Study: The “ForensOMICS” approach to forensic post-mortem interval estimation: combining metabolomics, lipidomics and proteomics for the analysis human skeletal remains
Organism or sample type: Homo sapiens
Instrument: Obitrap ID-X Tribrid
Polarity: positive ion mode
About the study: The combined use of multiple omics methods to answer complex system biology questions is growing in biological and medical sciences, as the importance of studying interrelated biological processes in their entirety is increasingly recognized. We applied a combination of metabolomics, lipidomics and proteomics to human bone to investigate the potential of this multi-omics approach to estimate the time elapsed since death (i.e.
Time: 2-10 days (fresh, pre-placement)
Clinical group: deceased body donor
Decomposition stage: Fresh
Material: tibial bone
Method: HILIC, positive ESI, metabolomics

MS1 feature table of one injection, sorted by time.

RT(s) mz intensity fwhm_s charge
163 292.1262 4.3e4 6 -
164 144.0650 7.8e4 3 -
164 305.2215 6.0e4 2 -
164 357.2376 4.7e4 3 -
164 624.9556 4.1e4 6 -
165 198.1272 1.1e5 4 -
165 352.1473 1.0e5 5 -
165 256.1648 9.3e4 4 -
165 110.0596 7.6e4 6 -
165 262.2369 6.5e4 3 -
165 314.2681 6.0e4 5 -
165 362.1375 5.3e4 3 -
165 342.2015 5.2e4 6 -
165 636.4444 5.1e4 3 -
165 144.1742 5.0e4 3 -
165 408.3677 4.1e4 3 -
165 685.5634 3.9e4 2 -
165 255.1331 1.5e5 6 -
165 170.9693 1.2e5 5 -
165 155.1538 9.4e4 3 -
165 298.1388 6.9e4 12 -
165 286.1752 6.8e4 3 -
165 140.0701 6.7e4 7 -
165 388.2189 5.8e4 3 -
165 203.1020 4.5e4 2 -
165 272.1233 4.3e4 6 -
166 257.1488 3.0e5 6 -
166 330.1650 2.9e5 3 -
166 227.1383 1.5e5 8 -
166 318.9496 9.1e4 3 -
166 375.2238 8.0e4 2 -
166 626.0614 8.0e4 4 -
166 246.2420 7.8e4 4 -
166 864.0359 6.5e4 8 2
166 216.1951 5.3e4 2 -
166 167.1173 5.1e4 3 -
166 833.6367 5.0e4 12 -
166 331.0009 4.8e4 4 -
166 946.1504 4.8e4 4 -
166 231.1332 4.8e4 6 -
166 612.7594 4.6e4 10 -
166 442.2290 4.2e4 2 -
166 637.1125 4.1e4 5 -
166 866.0955 4.1e4 6 -
166 640.4028 6.8e4 2 -
167 273.2528 1.7e5 3 -
167 320.1593 4.3e4 2 -
167 213.0863 4.1e4 3 -
168 341.2792 1.8e5 5 -
168 199.1071 1.8e5 6 -
168 173.0915 1.7e5 4 -
168 449.6231 1.5e5 3 3
168 166.0857 1.1e5 6 -
168 254.1126 1.1e5 3 -
168 120.0803 1.1e5 5 -
168 279.1308 9.3e4 7 -
168 167.1061 8.5e4 6 -
168 216.1336 7.9e4 5 -
168 209.1278 7.6e4 6 -
168 309.1547 7.5e4 3 -
168 398.2029 7.4e4 5 -
168 209.0915 7.0e4 5 -
168 185.1279 6.8e4 4 -
168 713.0078 6.5e4 5 -
168 272.0997 6.4e4 3 -
168 663.4519 6.0e4 25 -
168 149.0956 5.8e4 5 -
168 242.1128 5.5e4 8 -
168 157.0602 5.4e4 2 -
168 184.9849 5.3e4 25 -
168 339.1654 5.1e4 3 -
168 539.7176 5.1e4 6 -
168 279.2307 4.7e4 2 -
168 597.7495 4.4e4 8 -
168 127.0385 4.2e4 7 -
168 289.2364 4.0e4 12 -
169 226.0113 1.4e5 4 -
169 185.0915 1.1e5 6 -
169 171.1122 7.9e4 5 -
169 413.2388 7.5e4 3 -
169 169.0966 7.4e4 5 -
169 290.2066 6.9e4 6 -
169 114.0658 6.4e4 6 -
169 302.1700 6.3e4 4 -
169 279.1582 5.3e4 33 -
169 624.4540 1.3e5 17 -
169 116.0702 1.3e5 8 -
169 278.1741 9.9e4 5 -
169 479.9766 9.8e4 4 -
169 303.2017 9.4e4 7 -
169 298.1534 9.2e4 3 -
169 197.0914 9.0e4 4 -
169 357.1761 8.5e4 4 -
169 458.6231 8.2e4 5 3
169 537.5341 5.1e4 23 -
169 324.1534 4.5e4 5 -
169 279.1780 4.1e4 3 -
170 473.2982 1.2e5 4 3
170 486.2903 6.0e4 4 -
170 509.2733 5.9e4 3 -
170 310.1751 4.8e4 3 -
170 463.2162 4.3e4 6 -
170 487.9736 8.3e4 8 -
170 553.2988 7.5e4 2 -
170 441.2337 6.7e4 4 -
170 531.2852 5.0e4 4 -
171 256.1535 1.8e5 4 -
171 488.3072 1.6e5 3 -
171 242.1491 1.1e5 5 -
171 410.1703 1.0e5 5 -
171 843.5797 9.3e4 5 -
171 277.1151 7.9e4 5 -
171 793.0623 6.7e4 12 -
171 575.3117 6.5e4 3 -
171 122.0362 6.0e4 3 -
171 607.7620 5.2e4 9 -
171 514.3893 4.5e4 7 -
171 866.0954 4.1e4 8 -
171 524.0025 2.5e5 6 -
171 244.1899 2.1e5 6 1
171 507.2436 1.2e5 3 -
171 210.1230 1.2e5 6 -
171 250.1154 1.1e5 4 -
171 258.1439 8.0e4 5 -
171 138.0545 5.8e4 4 -
171 125.0705 5.7e4 12 -
171 282.1429 5.5e4 9 -
171 524.3362 4.6e4 6 -
171 372.2233 4.5e4 9 -
171 822.5712 4.2e4 10 -
171 369.1764 4.0e4 5 -
172 204.1224 2.8e5 4 -
172 284.1596 1.3e5 7 -
172 280.1262 6.5e4 2 -
172 447.2229 4.5e4 4 -
172 517.3238 4.1e4 4 -
172 238.0791 4.0e4 3 -
172 597.3251 4.0e4 4 -
173 216.0872 4.9e4 3 -
173 296.1224 4.1e4 6 -
173 238.1155 2.5e5 9 -
173 553.3534 2.4e5 6 -
173 821.0128 1.5e5 5 -
173 323.1683 1.5e5 5 -
173 219.1736 8.5e4 4 -
173 301.1861 6.7e4 5 -
173 466.2921 6.6e4 6 -
173 502.6485 6.4e4 6 -
173 225.1339 6.0e4 3 -
173 865.5939 6.0e4 9 -
173 445.7892 5.9e4 8 -
173 393.2096 5.9e4 16 -
173 198.1230 5.7e4 7 -
173 532.3321 4.4e4 8 -
173 338.1680 4.4e4 4 -
174 174.1119 1.4e5 5 -
174 239.0996 7.9e4 11 -
174 142.0494 5.0e4 4 -
174 172.0963 2.2e5 5 -
174 114.0545 6.1e4 4 -
175 199.0707 7.3e4 4 -
175 921.6889 4.9e4 21 -
175 481.2608 4.5e4 5 -
175 531.9989 4.0e4 5 -
176 184.1074 1.1e5 8 -
176 142.0857 6.9e4 6 -
176 563.4017 3.0e5 2 -
176 777.5416 2.2e5 19 -
176 929.5740 2.2e5 6 2
176 505.8899 2.1e5 12 -
176 350.1680 2.1e5 3 -
176 577.8667 2.1e5 2 -
176 535.9004 2.1e5 60 2
176 860.6638 2.0e5 13 1
176 300.2888 1.8e5 2 -
176 483.3756 1.8e5 4 -
176 622.1030 1.7e5 3 -
176 328.1857 1.6e5 5 -
176 349.1831 1.6e5 5 -
176 772.6122 1.5e5 18 -
176 721.5048 1.5e5 3 1
176 771.0497 1.4e5 2 -
176 438.3780 1.3e5 5 -
176 880.1109 1.3e5 9 2
176 549.0607 1.3e5 5 -
176 638.9709 1.3e5 5 -
176 526.4299 1.2e5 24 -
176 521.3342 1.1e5 11 -
176 858.6008 1.0e5 4 -
176 386.2392 1.0e5 7 -
176 282.2782 1.0e5 2 -
176 653.4122 1.0e5 5 -
176 127.0497 1.0e5 2 -
176 902.1233 9.9e4 2 -
176 269.0735 9.7e4 3 -
176 553.6877 9.3e4 6 -
176 524.4507 8.7e4 4 -
176 656.5288 8.5e4 5 -
176 183.1122 8.3e4 8 -
176 651.4544 8.3e4 5 -
176 335.1317 8.1e4 10 -
176 614.4818 8.0e4 8 -
176 636.4445 7.9e4 10 -
176 511.8275 7.8e4 8 -
176 312.1545 7.7e4 5 -
176 187.1071 7.6e4 5 -
176 815.0749 7.4e4 4 -
176 539.0120 7.2e4 6 -
176 298.1851 7.2e4 12 -
176 327.2266 7.1e4 3 -
176 597.7494 7.0e4 8 -
176 923.6352 6.4e4 16 2
176 139.0861 6.3e4 5 -
176 342.2118 6.3e4 19 -
176 624.9555 6.2e4 11 -
176 583.7432 6.1e4 5 -
176 236.0634 6.1e4 3 -
176 408.3677 5.7e4 9 -
176 326.2065 5.7e4 4 -
176 345.2306 5.7e4 7 -
176 965.7150 5.5e4 11 -
176 332.3302 5.5e4 18 -
176 268.1279 5.1e4 11 -
176 437.2351 5.0e4 11 -
176 637.1119 4.9e4 5 -
176 226.1907 4.9e4 2 -
176 353.2063 4.6e4 7 -
177 155.0810 2.6e5 4 -
177 139.1225 8.0e4 10 -
177 242.0993 5.9e4 3 -
177 313.2475 5.3e4 2 -
177 384.2355 9.6e4 5 -
177 302.1702 6.3e4 8 -
178 286.1389 1.3e5 4 -
178 324.1523 1.3e5 5 -
178 343.1606 1.2e5 5 -
178 254.1127 8.5e4 7 -
178 308.1210 7.9e4 4 -
178 401.2139 4.2e4 3 -
178 344.1921 4.2e4 3 -
178 173.4604 2.7e5 4 -
178 160.0963 2.2e5 5 -
178 655.0780 2.0e5 8 3
178 362.2531 1.6e5 6 1
178 183.0758 1.6e5 6 -
178 365.1427 1.4e5 4 -
178 308.1572 1.3e5 5 -
178 286.1752 1.1e5 6 -
178 951.5871 1.1e5 6 2
178 242.1743 8.8e4 6 -
178 143.1174 6.7e4 4 -
178 326.2317 6.1e4 5 -
178 267.1697 5.9e4 3 -
178 252.0948 5.5e4 4 -
178 294.1418 4.8e4 7 -
178 326.1700 4.7e4 6 -
178 191.0921 4.4e4 3 -
178 344.2421 4.3e4 3 -
178 227.1859 4.0e4 2 -
179 670.0878 1.2e5 6 3
179 973.6001 7.8e4 6 2
179 322.1366 7.0e4 5 -
179 421.1691 5.6e4 5 -
179 358.2073 4.2e4 6 -
180 127.0860 2.5e5 2 -
180 103.0858 1.8e5 3 -
180 371.2398 5.5e4 5 -
180 506.3162 4.6e4 5 -
181 197.1278 2.5e5 4 -
181 242.1492 2.4e5 5 -
181 669.7535 1.4e5 7 -
181 245.2215 1.4e5 4 -
181 264.1311 1.2e5 5 -
181 418.2641 1.2e5 6 -
181 143.0810 1.0e5 3 -
181 214.1179 9.6e4 4 -
181 134.0707 9.5e4 3 -
181 472.2755 8.4e4 5 -
181 377.3260 6.1e4 31 -
181 656.0806 5.8e4 7 -
181 251.0995 5.5e4 7 -
181 505.2735 5.1e4 2 -
181 250.9994 4.5e4 47 -
181 373.2077 4.2e4 3 -
181 297.2413 4.1e4 11 -
181 483.2917 1.1e5 3 -
181 995.6131 4.2e4 6 -
182 346.2765 8.4e4 22 -
182 343.1369 7.6e4 3 -
182 462.2900 6.6e4 6 -
182 304.1283 6.6e4 4 -
182 534.3863 5.7e4 4 -
182 685.5647 4.4e4 6 -
182 166.0969 1.1e5 5 -
182 301.1496 1.0e5 6 -
182 321.1530 7.2e4 5 -
182 684.4283 6.7e4 11 3
182 266.1104 5.9e4 4 -
182 651.1197 5.1e4 18 -
182 146.0937 4.5e4 3 -
182 339.1269 4.4e4 3 -
182 699.1041 4.3e4 7 3
183 156.1126 2.4e5 4 -
183 323.1316 2.1e5 3 -
183 420.2212 1.2e5 6 -
183 243.1695 1.2e5 5 -
183 116.0701 1.0e5 7 -
183 374.2381 9.9e4 4 -
183 131.1174 9.5e4 3 -
183 359.2030 9.3e4 2 -
183 357.2116 8.2e4 10 -
183 291.1403 6.6e4 2 -
183 379.1944 6.3e4 10 -
183 406.2056 5.8e4 7 -
183 363.1629 5.8e4 5 -
183 346.2076 5.3e4 3 -
183 125.0705 4.9e4 11 -
184 227.1019 4.9e4 10 -
184 298.1388 4.7e4 6 -
184 668.9811 4.2e4 14 -
185 494.8106 1.8e5 4 -
185 340.2587 1.6e5 4 -
185 367.1972 1.1e5 9 -
185 217.1540 1.0e5 3 -
185 398.2392 9.4e4 6 -
185 449.2386 7.6e4 3 -
185 449.1997 6.9e4 8 -
185 568.4768 6.8e4 19 -
185 180.1013 6.0e4 5 -
185 395.1915 5.9e4 6 -
185 701.5579 5.9e4 4 -
185 264.0946 5.6e4 5 -
185 327.3807 4.7e4 5 -
185 453.2446 4.1e4 3 -
186 578.3365 2.7e5 4 1
186 325.1861 2.4e5 3 -
186 230.1743 2.2e5 3 -
186 622.3624 2.2e5 4 1
186 427.2178 1.9e5 4 -
186 948.7163 1.7e5 5 1
186 313.1854 1.6e5 9 -
186 229.1903 1.4e5 3 -
186 666.3889 1.3e5 4 1
186 355.1969 1.2e5 4 -
186 394.2058 1.1e5 4 -
186 313.1497 1.1e5 3 -
186 710.4149 9.9e4 4 1
186 296.1230 9.5e4 5 -
186 112.0753 9.3e4 6 -
186 472.2755 9.0e4 3 -
186 328.1857 8.5e4 4 -
186 372.2236 7.7e4 4 -
186 383.2399 7.6e4 2 -
186 594.9453 7.6e4 3 -
186 322.1370 7.5e4 4 -
186 901.6220 7.3e4 4 -
186 964.7115 7.2e4 3 -
186 312.1544 6.9e4 4 -
186 384.2236 6.0e4 18 -
186 201.1228 5.4e4 4 -
186 229.1176 5.2e4 8 -
186 122.0960 4.8e4 8 -
186 292.1261 4.6e4 10 -
186 258.1441 4.5e4 4 -
186 245.1488 4.4e4 3 -
186 266.1380 4.1e4 3 -
186 270.1440 2.5e5 5 1
186 127.1226 2.4e5 4 -
186 421.2054 1.4e5 4 -
186 296.1596 1.3e5 5 -
186 140.0701 1.1e5 6 -
186 261.0950 1.0e5 3 -
186 167.0810 9.1e4 5 -
186 157.0967 8.7e4 6 -
186 269.1124 7.8e4 4 -
186 444.2809 6.5e4 3 -
186 367.1606 6.0e4 6 -
186 754.4407 5.9e4 4 -
186 371.2399 5.9e4 3 -
186 865.5939 5.1e4 7 -
186 423.1845 5.1e4 7 -
186 268.1648 5.0e4 5 -
186 113.0705 4.9e4 8 -
186 136.1116 4.5e4 8 -
187 274.1542 2.0e5 3 -
187 399.2232 2.0e5 3 -
187 335.1682 1.7e5 4 -
187 265.1152 1.3e5 4 -
187 484.2755 6.5e4 4 -
187 288.1909 5.9e4 3 -
187 173.0915 5.4e4 6 -
187 272.1596 5.4e4 6 -
187 268.1279 5.0e4 7 -
187 230.1492 4.4e4 3 -
187 161.1068 4.3e4 3 -
187 387.2235 4.2e4 5 -
187 309.1526 1.9e5 5 -
187 529.2231 1.6e5 3 -
187 408.2512 1.0e5 3 -
187 350.0928 9.9e4 6 -
